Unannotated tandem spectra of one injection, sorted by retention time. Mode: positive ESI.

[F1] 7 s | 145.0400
strong (>30%): 122.0193
medium (5-30%): 121.9663 84.9598 97.0077
weak (<5%): 62.9294

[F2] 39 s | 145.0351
strong (>30%): 122.0192
medium (5-30%): 121.9661 84.9597 97.0076

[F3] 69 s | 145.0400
strong (>30%): 122.0192
medium (5-30%): 121.9662 84.9597 97.0076
weak (<5%): 62.9295

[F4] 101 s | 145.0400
strong (>30%): 122.0193
medium (5-30%): 121.9663 84.9599 97.0078 62.9295

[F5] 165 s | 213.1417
strong (>30%): 149.9404 131.9299
medium (5-30%): 213.1415 88.0755 90.9032 195.1307

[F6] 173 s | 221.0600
strong (>30%): 221.0590 186.0900
medium (5-30%): 185.0822
weak (<5%): 108.0682 187.0936

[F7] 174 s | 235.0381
strong (>30%): 235.0381
medium (5-30%): 200.0698 84.9601 59.9662

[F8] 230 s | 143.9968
strong (>30%): 122.0192 121.9662 84.9599
medium (5-30%): 120.0237 62.9295 102.9703 97.0077 103.9558 120.9811 79.0181
weak (<5%): 88.0233

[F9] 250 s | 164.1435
strong (>30%): 164.1435
medium (5-30%): 113.9635 100.0242 131.9742 118.0348
weak (<5%): 141.9794 140.0297 72.9374 123.9547 121.0887 140.9722 141.9698 117.9660 107.0596 162.0010 100.9390 123.0801

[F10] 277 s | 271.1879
strong (>30%): 271.1882
medium (5-30%): 84.9599 192.9104 266.9109 210.9210 248.9002 238.9151 254.0712 109.0203 199.1516 70.9075 63.8968 52.9251

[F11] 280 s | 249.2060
strong (>30%): 226.9544 80.9479 247.0775 84.9598 52.9192 106.0273

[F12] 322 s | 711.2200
strong (>30%): 398.0910 416.1008
medium (5-30%): 316.0853 399.0925

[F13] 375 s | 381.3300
strong (>30%): 381.3300
medium (5-30%): 145.0428 129.0478
weak (<5%): 80.9481 296.0740 131.0266

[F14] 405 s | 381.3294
strong (>30%): 381.3296
medium (5-30%): 145.0425 129.0479
weak (<5%): 363.3195 209.7739 197.2421 54.9557

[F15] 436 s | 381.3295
strong (>30%): 381.3298
medium (5-30%): 145.0430 129.0480
weak (<5%): 363.3190 255.1858 163.9518

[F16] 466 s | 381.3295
strong (>30%): 381.3299
medium (5-30%): 145.0424 129.0480
weak (<5%): 80.9480 363.3193 147.0217 107.8468 286.8258 161.9451 72.8840 50.9884

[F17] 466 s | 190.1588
strong (>30%): 190.1590 149.0235 105.9629
medium (5-30%): 167.9509 167.9773
weak (<5%): 166.9544 82.9531 75.9702 147.0948 58.0006

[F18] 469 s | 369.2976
strong (>30%): 369.2972
medium (5-30%): 324.3251 80.9478
weak (<5%): 253.1221 151.0477 159.0406 78.0209

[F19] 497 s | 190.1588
strong (>30%): 190.1590
medium (5-30%): 149.0232 105.9630
weak (<5%): 167.9512 148.9445 149.0820 143.0694 145.9487 53.9448

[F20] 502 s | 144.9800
strong (>30%): 121.9661
medium (5-30%): 62.9295 103.9555

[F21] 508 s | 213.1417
strong (>30%): 149.9405 131.9298
medium (5-30%): 213.1418 148.9439 90.9032 145.0430 167.9509 172.9565 129.0479 148.9686 130.9330
weak (<5%): 195.1309

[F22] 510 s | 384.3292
strong (>30%): 384.3299 80.9480
medium (5-30%): 92.0527 184.0330 82.9452 90.9768 71.0027 101.1355

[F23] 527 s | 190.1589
strong (>30%): 190.1591
medium (5-30%): 149.0233
weak (<5%): 80.9481

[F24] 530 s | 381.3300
strong (>30%): 381.3288
medium (5-30%): 80.9482 145.0434 129.0477 356.0628 166.1431 67.9573 140.8323 335.1059 98.0283 63.9545

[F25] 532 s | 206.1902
strong (>30%): 206.1904 115.9641
medium (5-30%): 133.9746 113.9637 184.0014 80.9479 165.9910
weak (<5%): 131.9742 116.9717 114.9653 156.9907

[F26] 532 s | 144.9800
strong (>30%): 121.9661
medium (5-30%): 62.9294 103.9555

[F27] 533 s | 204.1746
strong (>30%): 204.1747
medium (5-30%): 113.9637 131.9742
weak (<5%): 154.9901 112.9666 72.9374 174.1274 148.1119 160.1119 121.0886

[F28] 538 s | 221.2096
strong (>30%): 156.9696 221.2101
medium (5-30%): 138.9589 113.9637 174.9797 131.9742 72.9373
weak (<5%): 157.9719 90.9478

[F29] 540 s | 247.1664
strong (>30%): 124.0869
medium (5-30%): 137.1348
weak (<5%): 80.9474 81.0183

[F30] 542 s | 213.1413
strong (>30%): 149.9405 213.1417 131.9298
medium (5-30%): 145.0426 90.9033 167.9511 195.1312 129.0479 172.9563 88.0756
weak (<5%): 148.9437

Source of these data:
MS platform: Q Exactive
Preparation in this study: Plasma extracted with methanol-water (4:1); reverse-phase C18 LC-MS/MS, positive electrospray, Q Exactive.
This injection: run type: standard; material: six sulfonamide standard mix; method: C18 reverse phase, positive mode, Q Exactive
Study: ONR Primary - Rat - plasma
Tags: GNPS, ONR, sleep, metabolomics
